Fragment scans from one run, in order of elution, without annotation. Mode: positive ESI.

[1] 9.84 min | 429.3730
mz,intensity
57.0706,16
71.0861,14
81.0704,4
85.1017,8
95.0859,6
149.0961,9
163.1117,14
164.0832,10
165.0910,100
166.0945,6
177.0910,13
191.1066,12
205.1223,13
219.1379,5

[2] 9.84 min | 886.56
mz,intensity
475.2115,27
485.2336,20
503.2445,82
515.2446,32
521.2591,40
531.2394,100
547.2338,20
548.2412,27
549.2499,89
550.2573,20
559.2341,63
577.2447,15
591.2603,63
609.2707,84

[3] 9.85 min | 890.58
mz,intensity
503.2435,40
504.2481,83
505.2519,72
532.2426,98
533.2460,94
549.2479,43
550.2526,100
551.2571,94
560.2369,53
561.2402,58
592.2640,50
593.2665,60
610.2734,71
611.2768,80

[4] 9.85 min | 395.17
mz,intensity
57.0706,4
81.0705,4
95.0858,3
98.0968,100
145.1011,4
159.1174,4
182.1539,14
311.1173,56
312.1201,6
395.1738,3

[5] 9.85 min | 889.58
mz,intensity
503.2443,48
504.2485,78
516.2480,36
522.2634,39
531.2398,53
532.2429,99
549.2490,64
550.2538,100
551.2583,50
560.2377,62
592.2643,64
609.2703,46
610.2746,88
611.2777,33

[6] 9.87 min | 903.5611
mz,intensity
491.2030,49
492.2062,38
501.2341,35
503.2504,62
504.2548,25
519.2403,90
520.2452,41
537.2548,53
538.2596,30
547.2347,59
564.2358,27
565.2451,100
566.2484,52
607.2563,41

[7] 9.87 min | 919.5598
mz,intensity
503.2498,54
517.2262,31
519.2417,29
535.2350,40
547.2364,100
548.2415,33
549.2530,43
563.2309,41
579.2622,41
597.2337,26
607.2580,79
608.2622,53
613.2661,38
641.2643,53

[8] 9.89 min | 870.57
mz,intensity
459.2182,16
460.2250,7
461.2332,4
492.2526,4
505.2200,3
519.2393,9
520.2450,3
531.2404,6
532.2458,5
533.2556,100
534.2582,3
577.2461,3
592.2688,37
593.2766,97

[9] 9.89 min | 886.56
mz,intensity
475.2124,31
485.2343,19
503.2450,93
515.2448,35
521.2596,42
531.2399,100
547.2344,22
548.2415,29
549.2503,95
550.2577,19
559.2346,58
577.2450,16
591.2607,66
609.2712,86

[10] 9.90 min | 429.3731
mz,intensity
57.0707,17
71.0862,14
81.0705,7
85.1018,8
95.0860,7
149.0963,11
163.1118,16
164.0836,9
165.0912,100
166.0944,6
175.1123,6
177.0912,13
191.1069,13
205.1224,13

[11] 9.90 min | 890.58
mz,intensity
504.2486,82
505.2518,67
522.2634,37
532.2433,94
533.2464,92
549.2487,45
550.2529,94
551.2574,100
560.2378,54
561.2410,55
592.2645,51
593.2673,60
610.2737,76
611.2777,80

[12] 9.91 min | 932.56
mz,intensity
501.2296,23
503.2478,49
504.2517,29
519.2423,26
537.2521,32
538.2563,30
547.2350,100
548.2384,65
565.2461,39
566.2506,25
575.2307,36
607.2556,59
608.2583,32
625.2659,28

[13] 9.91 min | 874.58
mz,intensity
459.2168,4
460.2222,13
461.2269,13
462.2323,7
521.2464,5
533.2552,29
534.2586,90
535.2617,82
536.2644,21
592.2669,5
593.2739,38
594.2786,97
595.2825,100
596.2858,25

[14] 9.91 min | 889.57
mz,intensity
503.2448,51
504.2489,73
516.2474,33
522.2629,36
531.2396,47
532.2429,88
533.2463,31
549.2489,65
550.2539,100
551.2584,44
560.2379,55
592.2643,56
609.2701,41
610.2745,79

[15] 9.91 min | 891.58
mz,intensity
504.2484,57
505.2514,77
532.2432,56
533.2460,95
534.2491,59
550.2526,75
551.2569,100
552.2603,78
561.2408,56
562.2440,42
593.2664,59
594.2705,47
611.2773,84
612.2802,66

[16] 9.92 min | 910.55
mz,intensity
537.2274,45
538.2302,28
555.2380,32
556.2408,19
571.2302,9
572.2375,14
581.2167,100
582.2203,61
583.2239,9
587.2643,18
588.2653,11
613.2440,9
631.2535,22
632.2567,17

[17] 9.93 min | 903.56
mz,intensity
491.2029,53
492.2077,42
493.2164,24
501.2317,35
503.2512,55
519.2401,95
520.2457,46
531.2413,31
537.2548,48
547.2355,59
564.2361,27
565.2447,100
566.2487,53
607.2556,38

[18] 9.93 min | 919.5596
mz,intensity
267.1488,33
475.2142,30
503.2473,50
517.2263,31
535.2346,41
547.2346,100
548.2435,41
549.2528,41
563.2287,34
579.2639,34
607.2564,82
608.2624,63
613.2681,35
641.2618,52

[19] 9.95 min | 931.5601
mz,intensity
501.2325,20
503.2485,45
519.2427,29
531.2414,21
537.2534,33
538.2590,18
547.2358,100
548.2404,31
565.2465,35
575.2302,38
593.2416,21
607.2573,58
625.2679,27
635.2526,24

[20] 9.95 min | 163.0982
mz,intensity
54.0347,81
80.0377,6
81.0455,55
95.0610,12
97.0766,5
113.9645,5
121.0645,8
121.0765,4
122.0718,100
135.1045,4
136.0873,58
137.0912,3
140.0824,6
163.0983,94

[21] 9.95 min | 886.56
mz,intensity
475.2130,30
485.2356,18
503.2461,91
515.2463,32
521.2608,41
531.2411,99
547.2357,23
548.2428,30
549.2516,100
550.2588,21
559.2357,60
577.2464,17
591.2621,67
609.2726,90

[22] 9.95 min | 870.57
mz,intensity
459.2190,16
460.2260,7
461.2332,3
492.2542,4
519.2404,9
520.2454,3
531.2413,6
532.2474,4
533.2567,100
534.2599,2
577.2466,3
591.2622,3
592.2700,35
593.2778,93

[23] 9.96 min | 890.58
mz,intensity
504.2494,84
505.2534,71
522.2637,40
532.2443,87
533.2477,91
549.2496,45
550.2545,94
551.2586,100
560.2391,56
561.2418,51
592.2656,50
593.2686,65
610.2753,73
611.2789,79

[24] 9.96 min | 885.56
mz,intensity
475.2112,15
501.2305,22
502.2392,10
503.2460,91
521.2609,17
531.2408,16
534.2280,11
547.2360,100
548.2425,20
549.2516,32
579.2626,28
591.2622,9
607.2571,38
609.2725,12

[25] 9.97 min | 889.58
mz,intensity
503.2446,51
504.2484,87
516.2480,35
522.2635,36
531.2401,54
532.2432,100
549.2489,70
550.2540,100
551.2590,46
559.2347,33
560.2382,60
592.2648,63
609.2709,50
610.2748,87

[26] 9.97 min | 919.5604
mz,intensity
268.1561,37
503.2522,51
535.2347,55
536.2408,36
547.2363,100
548.2392,68
549.2526,70
550.2545,36
563.2288,37
607.2558,73
608.2616,85
609.2668,41
641.2604,54
642.2628,35

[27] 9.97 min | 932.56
mz,intensity
503.2476,48
519.2412,31
537.2520,32
538.2577,26
547.2350,100
548.2393,64
565.2454,33
566.2490,25
575.2294,32
576.2333,23
607.2556,56
608.2595,31
625.2661,30
635.2511,23

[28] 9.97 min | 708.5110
mz,intensity
57.0707,6
383.1411,10
384.1432,3
439.2038,49
440.2075,14
495.2665,100
496.2702,33
497.2743,4
551.3294,13
552.3323,4

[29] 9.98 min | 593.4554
mz,intensity
64.0174,3
327.1580,4
447.2175,2
459.2192,2
460.2237,8
461.2318,6
462.2404,2
487.2477,3
505.2213,3
517.2518,2
533.2555,39
534.2593,13
565.2825,2
593.4548,100

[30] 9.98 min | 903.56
mz,intensity
491.2019,46
492.2066,37
501.2309,31
503.2505,45
519.2396,86
520.2448,38
531.2395,27
537.2532,48
547.2343,51
564.2346,31
565.2452,100
566.2480,48
607.2552,34
625.2637,25

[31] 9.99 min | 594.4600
mz,intensity
327.1569,5
328.1604,2
461.2281,2
462.2374,1
506.2273,1
533.2557,2
534.2581,13
535.2599,2
550.4355,1
594.4573,100

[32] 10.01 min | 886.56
mz,intensity
475.2114,30
485.2333,19
503.2438,93
515.2440,33
521.2583,42
531.2387,100
547.2333,24
548.2403,29
549.2491,99
550.2563,21
559.2333,59
577.2440,16
591.2595,67
609.2699,90

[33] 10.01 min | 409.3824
mz,intensity
69.0704,25
81.0703,54
95.0858,100
107.0857,33
109.1013,64
111.1169,23
121.1012,42
123.1168,50
135.1167,45
137.1323,70
149.1323,52
161.1322,31
163.1478,29
271.2415,24

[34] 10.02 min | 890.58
mz,intensity
503.2434,40
504.2473,86
505.2519,64
532.2424,92
533.2457,91
549.2474,47
550.2527,99
551.2564,100
560.2368,54
561.2404,57
592.2637,56
593.2668,63
610.2728,79
611.2769,88

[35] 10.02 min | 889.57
mz,intensity
503.2452,53
504.2496,82
516.2491,32
522.2639,38
531.2411,50
532.2442,92
533.2480,32
549.2502,65
550.2548,100
551.2595,46
560.2387,60
592.2655,64
609.2712,48
610.2755,84

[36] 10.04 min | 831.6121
mz,intensity
81.0701,2
134.0341,4
147.0418,59
148.0445,3
259.1662,5
270.1227,3
317.1728,7
318.1805,64
319.1843,6
452.3629,5
536.4211,6
537.4264,3
565.3155,5
831.6124,100

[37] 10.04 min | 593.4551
mz,intensity
64.0693,7
64.0731,3
81.0705,2
95.0862,1
119.0863,1
310.3105,3
327.1581,4
460.2250,7
461.2320,5
505.2260,3
533.2560,35
534.2602,14
561.2426,1
593.4553,100

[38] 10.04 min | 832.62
mz,intensity
63.9186,11
134.0341,8
147.0419,98
148.0452,8
259.1675,7
270.1237,6
317.1728,10
318.1806,86
319.1842,21
452.3638,6
536.4252,7
537.4245,4
565.3145,5
832.6158,100

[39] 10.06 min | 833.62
mz,intensity
81.0705,5
134.0340,7
147.0415,95
148.0448,21
259.1674,5
311.2943,4
317.1709,9
318.1798,80
319.1835,45
320.1850,9
453.3644,7
537.4212,8
566.3194,7
833.6168,100

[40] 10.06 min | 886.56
mz,intensity
475.2115,28
485.2333,18
503.2443,86
515.2443,33
521.2587,42
531.2391,100
547.2333,20
548.2408,28
549.2495,97
550.2565,21
559.2336,60
577.2440,16
591.2599,68
609.2702,92

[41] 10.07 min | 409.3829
mz,intensity
69.0704,20
81.0704,50
95.0859,100
107.0858,26
109.1015,60
121.1014,35
123.1171,47
135.1169,36
137.1325,62
147.1168,22
149.1324,40
161.1324,27
163.1480,29
271.2421,24

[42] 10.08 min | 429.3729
mz,intensity
57.0706,14
71.0861,12
85.1015,7
95.0858,7
149.0959,7
163.1118,11
164.0831,18
165.0909,100
166.0944,10
175.1117,5
177.0909,11
191.1065,10
205.1223,14
311.2946,6

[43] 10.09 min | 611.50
mz,intensity
57.0706,3
69.0704,3
71.0861,4
81.0704,3
95.0859,4
111.0443,9
163.1116,4
165.0909,100
166.0943,25
181.1221,13
182.1253,4
203.1065,5
205.1226,3
217.1222,16

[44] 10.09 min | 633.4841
mz,intensity
81.0703,2
93.0705,2
95.0862,2
107.0862,2
147.0412,16
204.1120,79
205.1158,11
367.1872,14
451.3564,7
452.3589,4
633.4852,100

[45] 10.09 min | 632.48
mz,intensity
81.0703,3
95.0864,2
107.0858,3
147.0416,20
204.1119,100
205.1155,3
365.1722,6
366.1778,2
367.1876,10
451.3537,19
452.3574,2

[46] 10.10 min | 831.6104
mz,intensity
95.0861,4
134.0339,4
147.0416,42
259.1678,4
311.2939,8
317.1736,4
318.1799,49
319.1842,6
384.1902,10
452.3627,10
536.4192,4
565.3136,3
650.4891,5
831.6106,100

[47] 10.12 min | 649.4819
mz,intensity
147.0416,18
148.0495,16
187.0363,10
204.1119,100
217.1199,9
383.1827,48
450.3452,9
453.3314,10
454.3402,14
468.3568,100
469.3576,19
605.4917,19
631.4648,11
649.4775,84

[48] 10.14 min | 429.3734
mz,intensity
57.0706,14
71.0862,13
81.0704,5
85.1017,6
95.0860,6
149.0960,8
163.1119,12
164.0830,9
165.0911,100
166.0941,6
177.0912,11
191.1067,13
205.1226,13
311.2956,7

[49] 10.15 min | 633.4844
mz,intensity
63.9653,2
63.9688,11
81.0704,2
95.0858,2
147.0414,12
203.1042,2
204.1120,67
205.1147,9
367.1877,17
451.3518,5
452.3609,3
633.4850,100

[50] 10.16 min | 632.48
mz,intensity
81.0704,3
95.0860,3
121.1011,2
147.0416,15
199.1689,2
203.1041,3
204.1120,100
205.1152,3
365.1703,3
367.1857,10
451.3537,15

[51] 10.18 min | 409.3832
mz,intensity
69.0705,21
81.0704,50
95.0859,100
107.0857,28
109.1014,81
121.1014,33
123.1170,42
133.1010,23
135.1172,33
137.1326,58
149.1324,31
161.1326,18
163.1481,21
203.1796,19

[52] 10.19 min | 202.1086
mz,intensity
79.0295,5
93.0452,4
95.0608,3
119.0606,3
120.0556,15
121.0635,3
134.0710,4
145.1008,4
159.1166,3
161.0821,100
162.0876,5
175.0979,3
179.0930,6
202.1113,11

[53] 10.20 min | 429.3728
mz,intensity
57.0706,14
71.0861,14
85.1017,7
95.0860,8
149.0961,11
163.1116,14
164.0835,10
165.0910,100
166.0943,6
175.1116,5
177.0912,13
191.1068,13
205.1224,16
311.2948,8

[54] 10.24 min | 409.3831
mz,intensity
69.0704,21
81.0703,43
95.0858,100
107.0857,27
109.1013,82
121.1013,36
123.1169,45
135.1167,35
137.1324,42
149.1322,30
161.1322,22
163.1479,31
177.1635,20
191.1790,23

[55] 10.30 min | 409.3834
mz,intensity
69.0703,23
81.0702,53
95.0857,100
107.0856,27
109.1012,72
111.1168,18
121.1011,35
123.1167,41
135.1166,32
137.1322,54
149.1320,35
161.1320,20
163.1477,25
191.1789,20

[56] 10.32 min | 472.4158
mz,intensity
57.0707,9
58.0295,20
60.0451,9
71.0862,8
81.0705,27
95.0860,13
109.1015,8
147.1169,10
159.1170,10
161.1324,7
395.3675,13
454.4049,100
455.4080,28
472.4157,96

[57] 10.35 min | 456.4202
mz,intensity
60.0450,13
70.0656,7
71.0860,4
81.0702,21
93.0701,4
95.0857,5
97.1012,3
107.0855,4
109.1012,3
121.1009,3
147.1165,3
161.1322,3
438.4103,4
456.4196,100

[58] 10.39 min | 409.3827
mz,intensity
69.0703,28
81.0704,67
95.0858,100
107.0856,28
109.1013,85
121.1010,49
123.1168,46
135.1168,38
137.1325,70
149.1321,48
161.1325,27
163.1480,29
189.1639,20
191.1802,26

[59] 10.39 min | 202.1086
mz,intensity
79.0297,5
93.0450,6
95.0606,2
119.0605,3
120.0556,15
121.0635,3
134.0711,4
145.1007,3
147.1167,3
161.0820,100
162.0864,6
175.0978,3
179.0927,5
202.1089,13

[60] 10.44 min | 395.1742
mz,intensity
98.0965,100
99.1001,3
182.1534,17
311.1164,49
312.1201,6
395.1731,3

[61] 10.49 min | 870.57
mz,intensity
459.2172,16
460.2242,7
461.2336,3
492.2523,4
505.2181,3
519.2380,8
520.2444,3
531.2388,5
532.2451,4
533.2546,100
577.2447,3
591.2589,3
592.2676,34
593.2755,59

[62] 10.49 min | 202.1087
mz,intensity
68.0500,2
79.0294,6
93.0451,7
95.0607,3
119.0606,3
120.0557,17
121.0641,4
134.0716,3
159.1169,3
161.0821,100
162.0865,6
175.0973,2
179.0930,5
202.1092,14

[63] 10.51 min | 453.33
mz,intensity
187.0363,72
208.8828,17
226.8932,19
285.8147,22
287.8304,13
291.8048,18
308.8071,71
309.8155,13
318.7918,89
325.8100,24
326.8172,18
336.8022,100
363.7881,11
381.7994,15

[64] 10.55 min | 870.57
mz,intensity
459.2173,16
460.2238,6
461.2326,3
492.2517,4
505.2197,2
519.2386,8
531.2397,4
532.2449,4
533.2547,100
560.2404,3
577.2431,3
591.2589,3
592.2679,35
593.2756,61

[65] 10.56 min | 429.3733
mz,intensity
57.0706,19
71.0861,12
85.1016,7
95.0858,8
109.1017,8
149.0960,9
163.1118,16
164.0838,12
165.0910,100
166.0937,7
177.0907,12
191.1070,13
205.1225,14
311.2950,15

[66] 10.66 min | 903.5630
mz,intensity
459.2162,28
460.2250,82
461.2295,25
473.2315,23
492.2534,50
503.2461,28
505.2214,28
515.2440,26
519.2375,49
520.2427,31
531.2379,31
533.2572,19
825.5308,100
826.5333,42

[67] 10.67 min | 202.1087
mz,intensity
68.0500,3
79.0295,6
93.0451,5
95.0608,2
119.0604,2
120.0557,18
121.0635,4
134.0713,5
145.1013,3
161.0820,100
162.0864,7
175.0975,4
179.0925,6
202.1087,15

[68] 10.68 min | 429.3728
mz,intensity
57.0706,17
71.0861,15
85.1016,7
95.0858,10
149.0959,8
163.1119,18
164.0834,13
165.0910,100
166.0941,6
175.1114,6
177.0909,12
191.1064,11
205.1225,12
311.2943,14

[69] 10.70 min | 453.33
mz,intensity
187.0366,23
208.8825,17
226.8936,24
285.8147,21
291.8046,21
308.8078,72
309.8162,16
318.7918,100
325.8108,31
326.8168,20
336.8024,91
359.8169,10
363.7891,16
381.8013,12

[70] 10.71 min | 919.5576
mz,intensity
476.2622,17
485.2334,25
503.2444,31
504.2517,19
513.2301,17
515.2437,30
531.2388,100
532.2416,23
559.2340,52
560.2361,14
591.2598,51
592.2630,14
599.2639,11
659.2908,11

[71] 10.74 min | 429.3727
mz,intensity
57.0705,17
71.0861,14
81.0702,7
85.1015,7
95.0859,10
109.1013,7
149.0963,12
163.1116,13
164.0829,10
165.0910,100
177.0906,11
191.1064,13
205.1223,14
311.2940,14

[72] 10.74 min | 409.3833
mz,intensity
69.0703,20
81.0705,46
95.0860,100
107.0859,18
109.1014,69
121.1012,27
123.1170,38
133.1010,17
135.1166,29
137.1326,39
147.1171,18
149.1322,41
163.1482,18
191.1792,21

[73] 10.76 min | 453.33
mz,intensity
187.0369,30
208.8825,17
226.8939,24
285.8153,24
291.8050,19
308.8080,66
309.8162,14
318.7918,91
325.8101,26
326.8175,17
336.8029,100
359.8165,11
363.7893,14
381.7995,17

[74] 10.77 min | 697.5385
mz,intensity
81.0704,7
93.0702,2
95.0855,2
109.1015,3
239.1258,24
262.2516,3
311.2950,13
317.1723,100
318.1749,7
697.5291,2

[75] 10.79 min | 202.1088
mz,intensity
68.0500,2
79.0295,4
93.0452,5
119.0605,3
120.0558,14
121.0636,3
134.0714,3
161.0822,100
162.0863,6
179.0927,6
202.1085,11

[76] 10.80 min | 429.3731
mz,intensity
57.0706,13
71.0861,10
81.0702,7
95.0857,10
109.1014,6
149.0961,8
163.1114,13
164.0829,12
165.0909,100
166.0939,6
177.0909,10
191.1067,11
205.1220,10
311.2940,15

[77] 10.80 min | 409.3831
mz,intensity
69.0704,21
81.0704,53
95.0860,100
107.0857,26
109.1013,89
121.1012,35
123.1170,42
133.1011,21
135.1164,35
137.1324,51
149.1325,59
191.1795,20
203.1798,19
217.1952,20

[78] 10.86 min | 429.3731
mz,intensity
57.0705,15
69.0705,7
71.0860,9
81.0703,6
85.1015,8
95.0858,7
149.0958,8
163.1116,13
164.0828,15
165.0910,100
177.0911,10
191.1063,10
205.1222,12
311.2953,18

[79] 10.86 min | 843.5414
mz,intensity
69.0703,4
477.2612,4
491.2077,8
492.2124,5
503.2444,100
504.2477,25
521.2551,32
522.2575,8
537.2487,6
565.2449,35
566.2465,6

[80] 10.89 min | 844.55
mz,intensity
69.0705,4
81.0704,4
477.2632,5
491.2060,7
492.2110,8
503.2445,100
504.2476,61
505.2508,8
521.2544,29
522.2578,18
537.2495,7
538.2491,4
565.2465,33
566.2479,21

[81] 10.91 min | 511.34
mz,intensity
63.9387,11
63.9423,49
81.0702,6
89.0601,4
93.0703,3
105.0702,4
177.0382,3
234.8610,3
234.9312,3
333.2036,100
334.2084,8
383.6794,4
475.2364,4

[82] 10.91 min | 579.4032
mz,intensity
59.9410,6
156.1865,5
161.1546,6
267.8723,6
333.2037,100
458.3638,7

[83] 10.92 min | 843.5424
mz,intensity
69.0704,2
475.2492,2
477.2647,5
491.2063,6
492.2120,5
493.2645,3
503.2441,100
504.2471,25
521.2549,27
522.2567,7
537.2507,6
565.2447,32
566.2485,8

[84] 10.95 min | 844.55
mz,intensity
420.2300,3
475.2487,3
477.2663,4
491.2072,7
492.2111,9
503.2439,100
504.2470,54
505.2499,6
521.2551,29
522.2581,17
537.2495,6
538.2514,3
565.2442,31
566.2479,18

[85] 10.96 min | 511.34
mz,intensity
50.9998,3
60.0451,5
63.9414,53
89.0601,5
95.0858,4
229.8606,3
333.2038,100
334.2063,16
511.3468,7

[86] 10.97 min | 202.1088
mz,intensity
79.0295,6
93.0451,5
95.0608,2
114.9565,3
119.0602,3
120.0558,17
121.0632,3
134.0715,4
159.1170,3
161.0822,100
162.0864,7
175.0981,3
179.0927,6
202.1088,13

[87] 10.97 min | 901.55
mz,intensity
499.2131,25
500.2220,7
501.2332,6
517.2226,21
518.2268,8
527.2074,6
529.2228,24
535.2343,6
545.2183,100
546.2225,24
555.2078,6
573.2130,28
574.2152,9
605.2397,12

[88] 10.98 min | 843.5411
mz,intensity
69.0704,3
477.2673,5
491.2075,8
492.2119,6
493.2603,3
501.2295,2
503.2445,100
504.2479,24
521.2548,29
522.2607,7
537.2511,6
565.2450,36
566.2484,7

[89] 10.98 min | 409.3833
mz,intensity
69.0704,18
81.0704,49
95.0860,100
107.0858,28
109.1015,59
111.1171,15
121.1013,35
123.1167,37
133.1014,15
135.1172,34
137.1326,48
149.1326,42
163.1483,22
231.2116,20

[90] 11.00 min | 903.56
mz,intensity
499.2120,16
500.2173,26
517.2232,14
518.2276,26
519.2347,13
529.2236,17
530.2264,23
545.2184,59
546.2212,100
547.2234,35
573.2115,16
574.2161,27
575.2179,11
606.2388,13

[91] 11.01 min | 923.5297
mz,intensity
81.0703,4
333.2037,4
525.2265,2
531.2378,2
551.2053,100
552.2101,28
569.2158,9
585.2073,6
586.2142,5
595.1947,22
596.1969,6
601.2396,6
627.2199,5
645.2310,11

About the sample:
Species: Euphorbiaceae
Acquired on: Q-Exactive Plus
Preparation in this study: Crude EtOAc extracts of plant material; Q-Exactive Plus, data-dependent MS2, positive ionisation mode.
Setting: New Caledonia
Method: Q-Exactive Plus, ddMS2, positive mode
Extract: ethyl acetate
Material: plant crude extract
Dataset: New Caledonian Euphorbiaceae part1
Keywords: euphorbiaceae, new-caledonia
Accession: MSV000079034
